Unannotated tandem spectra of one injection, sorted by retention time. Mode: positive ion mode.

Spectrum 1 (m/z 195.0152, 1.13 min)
86.0910|8; 95.0581|8; 107.0492|65; 135.0437|100; 136.0477|10; 149.0129|14; 149.0734|8; 150.0559|8; 152.9495|15; 177.0282|11

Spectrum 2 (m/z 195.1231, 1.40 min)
84.9575|10; 98.0589|11; 107.0492|77; 108.0536|20; 113.9946|10; 127.9454|12; 133.9091|11; 135.0441|100; 136.0499|15; 168.9222|15

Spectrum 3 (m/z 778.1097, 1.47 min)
116.0664|10; 157.0835|100; 468.8704|11; 516.8975|8; 524.8422|13; 542.7790|9; 574.3598|10; 677.9733|8; 688.9482|8; 736.9490|8

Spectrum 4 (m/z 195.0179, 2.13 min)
79.0547|13; 83.0466|14; 97.9928|11; 107.0501|61; 120.0470|11; 123.9567|12; 134.9940|10; 135.0444|100; 135.0947|10; 158.0166|11

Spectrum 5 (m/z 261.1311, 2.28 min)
84.0860|23; 98.9749|13; 102.9707|19; 134.9965|9; 181.1344|11; 183.0333|10; 188.9765|11; 224.1654|12; 258.9178|11; 261.1332|100

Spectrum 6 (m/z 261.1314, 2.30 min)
79.0560|10; 98.0244|12; 98.9738|14; 115.0959|12; 131.0016|14; 132.9671|10; 170.9981|10; 201.0081|9; 254.9693|12; 261.1305|100

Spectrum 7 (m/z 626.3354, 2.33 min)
84.0804|5; 241.1396|5; 393.9735|5; 416.9637|5; 540.0071|6; 541.0030|11; 559.0203|6; 622.0206|7; 623.0328|100; 624.0311|27

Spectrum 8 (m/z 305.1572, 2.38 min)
121.0830|10; 138.0894|10; 152.8923|9; 157.1106|9; 167.0271|12; 217.9718|10; 228.0733|9; 251.0807|9; 252.9111|9; 305.1570|100

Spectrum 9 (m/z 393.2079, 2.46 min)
149.0244|7; 157.0175|7; 211.0406|8; 228.0322|8; 243.9499|7; 253.1970|8; 275.9733|8; 308.0586|8; 358.9267|6; 393.2091|100

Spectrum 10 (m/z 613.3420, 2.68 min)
84.0815|14; 214.9528|9; 327.1606|9; 341.0266|9; 409.8792|11; 411.0909|9; 486.2135|9; 490.5839|9; 546.2253|9; 613.3442|100

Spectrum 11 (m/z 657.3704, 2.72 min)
86.0930|9; 173.0905|10; 246.0968|12; 249.1457|10; 368.1352|9; 395.7645|9; 457.9410|12; 461.2330|9; 501.8974|10; 657.3649|100

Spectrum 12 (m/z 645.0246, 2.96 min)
129.0846|46; 173.0669|45; 358.4002|63; 426.9505|47; 427.2651|48; 511.9463|100; 544.2901|54; 550.3688|47; 594.4550|47; 630.3132|56

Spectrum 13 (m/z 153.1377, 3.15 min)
78.0350|13; 96.0810|21; 97.0492|13; 109.1010|9; 110.0699|11; 111.0566|12; 115.9690|10; 123.0128|11; 134.9406|12; 153.1388|100

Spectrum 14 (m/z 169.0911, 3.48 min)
84.9586|100; 85.9689|10; 91.0530|10; 103.0519|9; 105.9491|8; 121.9949|8; 149.0118|8; 152.0904|10; 167.0847|11; 169.0893|10

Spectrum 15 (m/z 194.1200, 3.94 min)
98.9888|10; 100.9394|13; 107.0481|68; 118.9198|9; 124.1111|11; 131.0064|10; 135.0439|100; 136.0483|14; 149.0169|9; 191.9551|9

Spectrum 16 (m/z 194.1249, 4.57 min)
84.0423|8; 105.0759|7; 107.0481|37; 123.0538|7; 135.0444|100; 136.0477|11; 136.0793|5; 136.0951|7; 151.1093|5; 152.0551|6

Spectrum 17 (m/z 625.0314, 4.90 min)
393.9665|3; 413.9712|2; 477.9888|4; 540.0059|10; 558.0192|5; 622.0284|100; 623.0313|15

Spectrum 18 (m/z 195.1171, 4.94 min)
98.0589|21; 107.0498|89; 108.0544|10; 116.9667|12; 128.0155|12; 132.0036|11; 135.0444|100; 149.1084|11; 158.9351|10; 163.8876|10

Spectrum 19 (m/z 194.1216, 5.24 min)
84.9601|18; 98.9873|5; 101.9514|6; 107.0498|64; 125.0568|5; 135.0442|100; 136.0450|8; 136.9330|6; 151.0842|6; 179.1027|6

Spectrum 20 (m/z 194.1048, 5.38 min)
84.9600|9; 95.0112|10; 101.9228|7; 105.0459|7; 107.0473|100; 123.9978|5; 135.0448|91; 152.0831|12; 183.9773|7; 190.9711|9

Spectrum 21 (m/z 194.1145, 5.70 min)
95.0485|7; 107.0497|77; 116.9610|9; 118.0684|8; 135.0444|100; 136.0464|11; 143.9461|9; 154.0751|9; 158.9581|13; 181.9288|8

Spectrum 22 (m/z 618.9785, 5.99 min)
331.9513|27; 393.9747|12; 455.9902|21; 475.9900|27; 477.9874|25; 540.0076|100; 541.0047|10; 558.0175|35; 559.0126|10; 602.0247|12

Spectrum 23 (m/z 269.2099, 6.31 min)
107.0883|28; 139.0614|28; 167.0926|31; 181.0325|37; 186.1183|27; 186.2183|100; 204.1321|40; 213.1352|29; 222.1358|39; 249.0857|37

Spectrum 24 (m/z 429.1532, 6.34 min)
90.9766|53; 173.0041|10; 185.1541|15; 226.9521|22; 249.1088|11; 260.1360|8; 310.2899|10; 311.2963|100; 312.3007|44; 409.0999|10

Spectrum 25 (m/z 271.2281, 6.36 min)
103.1330|25; 121.1065|39; 125.0695|27; 131.0613|40; 133.0311|33; 186.2206|100; 195.1203|44; 238.1006|41; 251.9911|29; 256.2639|26

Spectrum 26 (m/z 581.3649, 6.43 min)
128.9528|11; 144.9344|7; 149.1107|6; 174.9629|6; 256.9638|6; 293.2024|5; 377.2427|13; 517.3566|8; 579.3404|6; 581.3623|100

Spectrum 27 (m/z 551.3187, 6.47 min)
90.9784|8; 125.0198|9; 194.9427|9; 267.0001|8; 301.1266|10; 399.0705|9; 403.2362|8; 497.2671|10; 549.3117|10; 551.3184|100

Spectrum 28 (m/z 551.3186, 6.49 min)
80.9512|6; 200.9546|8; 211.1309|6; 215.0663|7; 215.0951|7; 234.1990|11; 298.3390|7; 407.1740|7; 548.0792|6; 551.3182|100

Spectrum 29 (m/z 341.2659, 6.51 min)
98.1051|7; 125.1310|8; 141.1279|11; 145.1045|8; 200.1996|10; 209.1142|11; 240.2295|8; 301.1416|14; 339.2488|18; 341.2693|100

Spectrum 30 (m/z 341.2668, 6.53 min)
95.0850|11; 112.1187|12; 113.1139|10; 139.0749|10; 140.1210|13; 175.0826|10; 277.2059|11; 301.1387|17; 305.1473|11; 341.2655|100

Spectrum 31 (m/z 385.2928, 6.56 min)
207.0402|4; 223.0660|7; 225.0424|19; 281.0495|6; 283.0308|3; 299.0656|13; 300.0568|2; 382.4330|2; 383.2796|2; 385.2915|100

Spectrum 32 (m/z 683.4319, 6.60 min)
123.0410|9; 156.0384|7; 285.1216|9; 343.1279|8; 370.7676|8; 407.2764|8; 415.0781|6; 499.1568|6; 593.9032|6; 683.4359|100

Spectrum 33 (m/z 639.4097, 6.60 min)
174.9510|6; 184.8919|8; 257.1860|5; 262.8625|7; 301.1665|7; 346.0865|8; 401.2290|5; 621.4202|6; 637.0887|10; 639.4064|100

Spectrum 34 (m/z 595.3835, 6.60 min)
128.9540|6; 155.0632|8; 200.9509|7; 243.1351|7; 252.8741|9; 371.7940|7; 525.2933|11; 563.3699|7; 593.3731|12; 595.3867|100

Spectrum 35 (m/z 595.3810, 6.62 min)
112.0473|9; 136.0775|12; 184.8875|22; 213.0464|8; 244.1127|9; 252.8739|8; 254.9977|8; 286.9827|10; 417.2285|12; 595.3821|100

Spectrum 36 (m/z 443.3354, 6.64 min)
174.1825|5; 184.8911|7; 219.0269|4; 276.0676|3; 315.1926|3; 371.2404|4; 377.2534|5; 386.3027|4; 441.3221|23; 443.3298|100

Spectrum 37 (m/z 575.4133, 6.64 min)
135.1117|5; 147.0186|5; 193.1992|4; 263.1516|4; 281.2550|4; 306.2466|4; 372.1853|5; 453.2737|5; 531.2859|7; 575.4122|100

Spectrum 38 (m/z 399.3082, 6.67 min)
112.0365|1; 128.0076|1; 168.0089|1; 212.2380|1; 223.1323|1; 233.1388|1; 254.2642|1; 341.2718|1; 355.2860|1; 399.3090|100

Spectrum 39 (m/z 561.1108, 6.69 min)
99.0458|11; 165.0354|11; 218.9193|14; 274.1429|11; 283.2876|13; 311.2156|10; 312.3401|11; 519.2562|10; 559.3649|23; 561.1100|100

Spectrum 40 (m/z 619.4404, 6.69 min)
248.9858|7; 289.9438|8; 393.9678|8; 413.9734|21; 415.9756|9; 475.9916|11; 477.9937|17; 540.0065|64; 558.0161|9; 619.4362|100

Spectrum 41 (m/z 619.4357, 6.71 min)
267.9386|4; 289.9424|5; 413.9803|8; 455.9890|10; 475.9930|7; 477.9882|14; 540.0034|34; 541.0046|6; 558.0300|12; 619.4392|100

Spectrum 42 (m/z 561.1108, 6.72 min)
90.9773|8; 131.0464|8; 169.0459|7; 184.8883|8; 326.1095|7; 421.2503|7; 455.2227|7; 473.3058|6; 543.1060|8; 561.1117|100

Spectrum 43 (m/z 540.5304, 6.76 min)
123.0411|11; 200.9520|74; 256.2638|42; 283.2646|25; 284.2898|13; 309.2729|9; 311.2965|58; 538.5181|15; 538.6025|12; 540.5327|100

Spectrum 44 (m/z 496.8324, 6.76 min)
83.0599|17; 90.9747|16; 101.0594|11; 158.9640|100; 225.1068|11; 226.9545|68; 240.2734|24; 274.2815|12; 494.7699|10; 496.8334|54

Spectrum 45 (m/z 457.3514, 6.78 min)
184.8863|6; 185.8865|7; 193.1680|8; 256.2675|12; 315.0873|9; 317.2122|8; 399.2117|9; 437.2173|9; 455.3326|11; 457.3531|100

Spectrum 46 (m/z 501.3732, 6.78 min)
90.9760|48; 158.9645|23; 184.8927|10; 226.9517|24; 252.8751|20; 275.1119|9; 305.2589|10; 311.2966|9; 499.3221|8; 501.3742|100

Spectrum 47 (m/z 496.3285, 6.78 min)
90.9765|42; 113.0616|13; 158.9636|32; 181.0843|10; 226.9525|36; 231.2565|12; 317.1111|10; 493.2342|12; 494.4804|16; 496.3316|100

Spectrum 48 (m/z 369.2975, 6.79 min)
128.9426|7; 149.0433|8; 176.1303|10; 184.8886|30; 197.0703|8; 261.1027|14; 281.0506|8; 285.0117|17; 367.2249|8; 369.2988|100

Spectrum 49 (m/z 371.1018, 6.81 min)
266.9968|16; 268.0005|26; 281.0548|19; 283.0313|28; 285.0128|51; 355.0676|19; 368.4233|35; 369.2071|21; 369.2978|100; 369.4223|22

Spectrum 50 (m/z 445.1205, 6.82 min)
187.0743|3; 207.0322|3; 225.0442|6; 242.8443|3; 342.0214|4; 344.9877|3; 359.0234|3; 377.2581|4; 415.2998|5; 443.3322|100

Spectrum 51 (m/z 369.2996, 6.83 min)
84.0881|6; 90.9775|7; 102.0930|6; 169.0463|8; 184.8887|26; 286.0154|8; 325.0501|8; 359.4250|6; 367.1463|7; 369.2993|100

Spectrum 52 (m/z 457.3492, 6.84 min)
184.8909|34; 252.8810|10; 278.2486|5; 297.1907|5; 337.2345|6; 413.2189|6; 417.2231|8; 418.3511|6; 455.3373|19; 457.3483|100

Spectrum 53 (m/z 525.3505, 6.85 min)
184.8889|22; 252.8770|20; 258.2437|10; 283.2636|70; 307.1806|10; 388.8474|10; 495.2499|10; 522.3822|14; 522.5963|14; 525.3486|100

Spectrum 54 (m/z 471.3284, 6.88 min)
83.0599|7; 110.0114|7; 140.9588|7; 162.9061|6; 181.0826|7; 212.2352|6; 345.2873|8; 427.3263|8; 469.3453|9; 471.3268|100

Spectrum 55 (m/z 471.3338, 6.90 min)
81.0695|10; 127.0328|11; 200.9521|20; 201.9514|9; 207.1006|11; 218.9767|8; 277.0616|8; 338.0616|11; 426.3203|8; 471.3293|100

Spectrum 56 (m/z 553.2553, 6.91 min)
102.1260|6; 161.1399|5; 212.0611|4; 217.0871|5; 311.2883|4; 419.1839|10; 420.2101|5; 550.6353|46; 551.6363|16; 553.2569|100

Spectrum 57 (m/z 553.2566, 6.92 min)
216.9219|8; 238.9339|9; 347.2945|8; 411.1915|10; 509.4152|8; 518.8296|8; 550.6300|90; 551.4409|10; 551.6325|64; 553.2560|100

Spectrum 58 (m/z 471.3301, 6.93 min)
200.9530|18; 201.0256|6; 207.0663|7; 211.1042|6; 335.1777|12; 359.1528|7; 425.3186|7; 469.3110|42; 469.3627|7; 471.3275|100

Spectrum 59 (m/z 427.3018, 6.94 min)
90.9767|43; 158.9649|26; 226.9531|9; 243.1171|10; 301.1411|11; 315.1178|24; 358.2149|12; 388.2757|10; 425.2885|77; 427.3047|100

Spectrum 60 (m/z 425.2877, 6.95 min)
90.9770|48; 155.0772|22; 169.0282|21; 182.8944|17; 308.1671|20; 337.1758|22; 349.2614|18; 364.1890|17; 377.2385|17; 425.2829|100

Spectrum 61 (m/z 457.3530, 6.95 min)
171.0102|5; 184.8861|11; 210.1245|4; 256.2622|5; 265.1330|4; 342.7673|4; 436.9520|4; 455.3077|6; 455.3282|7; 457.3480|100

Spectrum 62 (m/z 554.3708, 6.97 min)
158.9702|13; 283.2668|25; 284.2620|11; 285.0085|10; 294.8644|12; 311.2942|23; 350.8100|11; 551.2696|16; 551.6342|60; 554.3754|100

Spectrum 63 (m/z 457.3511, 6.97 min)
160.9676|8; 169.0359|5; 184.8889|19; 198.2182|5; 272.1762|5; 274.2759|5; 395.2030|5; 441.2952|6; 455.2813|9; 457.3479|100

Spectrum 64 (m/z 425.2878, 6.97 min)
85.0626|79; 123.0807|81; 171.0092|100; 184.8882|68; 189.0179|96; 218.9161|62; 221.0012|64; 315.1061|74; 319.1313|62; 377.2571|85

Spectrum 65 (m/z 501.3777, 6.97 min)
90.9764|25; 158.9642|30; 184.8880|23; 203.0298|6; 226.8728|8; 226.9509|16; 261.1794|5; 386.2663|6; 444.3132|5; 501.3757|100

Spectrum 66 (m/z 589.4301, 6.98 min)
198.9595|5; 198.9962|4; 252.8739|6; 392.2810|3; 397.3332|4; 412.0881|3; 425.2350|9; 587.4102|12; 587.4659|9; 589.4289|100

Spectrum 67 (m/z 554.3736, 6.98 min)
216.9264|9; 221.0726|7; 226.9514|10; 252.8761|8; 283.2649|25; 284.2711|9; 311.2930|41; 352.8094|8; 551.6309|34; 554.3715|100

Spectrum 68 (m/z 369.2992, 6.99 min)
121.0126|6; 163.0732|9; 184.8905|21; 185.8936|9; 250.0927|6; 266.9967|8; 290.2090|6; 298.1932|7; 367.2419|6; 369.2996|100

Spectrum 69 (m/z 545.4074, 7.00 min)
90.9768|68; 183.1039|73; 197.1149|63; 285.3017|66; 298.3466|66; 311.2987|75; 341.2058|68; 499.1465|97; 542.3679|100; 543.4026|89

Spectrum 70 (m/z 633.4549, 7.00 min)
90.9182|9; 90.9744|19; 158.9649|32; 226.9553|30; 228.9554|9; 323.1323|11; 362.8456|13; 363.2470|10; 425.2439|10; 633.4512|100

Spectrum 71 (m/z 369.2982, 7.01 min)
81.0716|4; 148.9653|4; 158.9653|8; 178.1015|8; 184.8932|14; 237.1169|4; 309.1735|6; 324.3340|4; 367.1833|10; 369.2988|100

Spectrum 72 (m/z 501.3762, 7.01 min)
90.9770|45; 158.9658|32; 184.8902|26; 211.1262|5; 226.9532|28; 233.9611|4; 252.8758|10; 435.2354|16; 453.2416|6; 501.3755|100

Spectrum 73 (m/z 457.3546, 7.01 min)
90.9767|3; 184.8869|10; 252.8789|4; 315.1562|4; 318.2150|4; 436.2195|4; 436.2517|3; 455.2480|3; 455.2822|7; 457.3498|100

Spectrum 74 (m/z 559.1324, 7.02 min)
90.9792|3; 107.9679|3; 158.9636|5; 226.9510|4; 283.2656|6; 311.2936|19; 312.2973|5; 435.2326|3; 556.5522|4; 559.1312|100

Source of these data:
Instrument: maXis
Method: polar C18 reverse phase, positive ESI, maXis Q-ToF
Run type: blank
Title: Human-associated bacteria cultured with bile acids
